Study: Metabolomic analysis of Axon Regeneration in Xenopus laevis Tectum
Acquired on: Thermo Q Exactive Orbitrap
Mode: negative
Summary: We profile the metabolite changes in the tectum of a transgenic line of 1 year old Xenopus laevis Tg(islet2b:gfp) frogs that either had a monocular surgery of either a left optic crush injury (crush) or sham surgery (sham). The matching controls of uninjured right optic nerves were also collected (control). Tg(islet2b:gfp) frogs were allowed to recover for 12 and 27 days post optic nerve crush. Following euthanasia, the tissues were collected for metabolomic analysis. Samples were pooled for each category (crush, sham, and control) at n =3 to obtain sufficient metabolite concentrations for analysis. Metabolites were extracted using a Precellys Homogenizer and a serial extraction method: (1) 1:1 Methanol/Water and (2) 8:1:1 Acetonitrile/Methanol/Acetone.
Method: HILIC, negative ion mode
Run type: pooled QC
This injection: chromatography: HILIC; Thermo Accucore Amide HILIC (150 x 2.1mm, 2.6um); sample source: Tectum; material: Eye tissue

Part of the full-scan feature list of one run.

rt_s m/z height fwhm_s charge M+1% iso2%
325 254.7632 2.3e4 6 - - -
325 184.0380 2.3e4 8 - - -
325 293.0073 2.3e4 6 - - -
325 285.0368 2.2e4 5 - - -
325 118.0038 2.2e4 9 - - -
325 260.8515 2.2e4 9 - - -
325 188.8803 2.2e4 10 - - -
325 116.0344 2.2e4 7 - - -
325 276.8252 2.1e4 5 - - -
325 161.0715 2.1e4 13 - - -
325 358.8520 2.1e4 9 - - -
325 187.8607 2.1e4 8 - - -
325 348.8232 2.1e4 12 - - -
325 176.8169 2.0e4 9 - - -
325 277.1232 2.0e4 9 - - -
325 206.9444 2.0e4 9 - - -
325 260.0392 2.0e4 10 - - -
325 256.8298 2.0e4 6 - - -
325 265.1486 2.0e4 6 - - -
325 332.8495 1.9e4 9 - - -
325 325.1850 1.9e4 5 - - -
325 191.9287 1.9e4 13 - - -
325 288.9062 1.9e4 10 - - -
325 131.0341 1.9e4 7 - - -
325 308.1719 1.9e4 6 - - -
325 145.9490 1.8e4 5 - - -
325 264.9349 1.8e4 6 - - -
325 122.9250 1.8e4 9 - - -
325 238.8585 1.8e4 9 - - -
325 386.0752 1.8e4 9 - - -
325 115.0028 1.8e4 9 - - -
325 307.9613 1.8e4 8 - - -
325 294.9827 1.6e4 7 - - -
325 151.0255 1.6e4 10 - - -
325 298.0972 1.5e4 7 - - -
325 264.9790 1.5e4 6 - - -
325 254.8327 1.5e4 13 - - -
325 332.1236 1.5e4 5 - - -
325 409.1921 1.5e4 13 - - -
325 299.9738 1.5e4 8 - - -
325 250.8845 1.4e4 7 - - -
325 87.7295 1.4e4 4 - - -
325 119.9929 1.4e4 8 - - -
325 87.7204 1.4e4 7 - - -
325 90.5182 1.4e4 6 - - -
325 187.0972 1.4e4 5 - - -
325 278.8226 1.4e4 9 - - -
325 87.7257 1.3e4 4 - - -
325 254.9060 1.3e4 5 - - -
325 344.9795 1.3e4 17 - - -
325 266.8587 1.3e4 13 - - -
325 287.0788 1.2e4 7 - - -
326 87.7232 9.1e3 7 - - -
326 87.7194 8.4e3 9 - - -
328 82.9529 1.5e5 3 - - -
328 352.0730 6.5e3 5 - - -
328 217.8653 3.9e3 6 - - -
332 155.8734 1.7e5 4 - - -
332 138.8593 1.6e5 6 - - -
332 173.0846 1.3e5 4 - - -
332 256.0498 1.3e5 8 - - -
332 125.8993 1.1e5 4 - - -
332 217.0297 1.0e5 8 1 10 -
332 125.8982 8.0e4 8 - - -
332 172.0913 7.3e4 7 - - -
332 135.9701 7.2e4 4 - - -
332 206.0126 5.7e4 6 - - -
332 156.0560 4.3e4 5 - - -
332 128.8771 4.1e4 7 - - -
332 223.7987 4.1e4 4 - - -
332 258.0469 4.0e4 7 - - -
332 116.9275 3.7e4 6 - - -
332 159.8687 2.6e4 4 - - -
332 280.9088 1.4e4 7 - - -
332 172.0267 1.2e4 7 - - -
332 182.9880 1.1e4 3 - - -
332 293.1764 1.0e4 7 - - -
332 265.0150 9.2e3 5 - - -
332 242.0519 7.5e3 7 - - -
332 339.2003 5.1e3 8 - - -
332 418.0814 4.6e3 9 - - -
332 341.0514 4.0e3 8 - - -
332 284.0385 3.9e3 21 - - -
332 322.1125 3.7e3 14 - - -
332 178.8860 3.7e3 9 - - -
332 329.1316 3.3e3 14 - - -
334 100.0029 1.7e4 3 - - -
334 94.9239 1.3e4 5 - - -
334 208.9342 1.2e4 8 - - -
334 384.1613 4.8e3 12 - - -
334 210.9315 4.5e3 6 - - -
334 163.8387 3.8e3 4 - - -
335 82.9529 1.6e5 4 - - -
335 89.0232 1.0e5 4 1 5 19
335 102.9557 9.3e4 4 - - -
335 84.9500 5.4e4 5 - - -
335 148.0065 4.5e4 5 - - -
335 104.9528 3.0e4 5 - - -
335 92.9268 2.2e4 5 - - -
335 135.0290 2.1e4 5 - - -
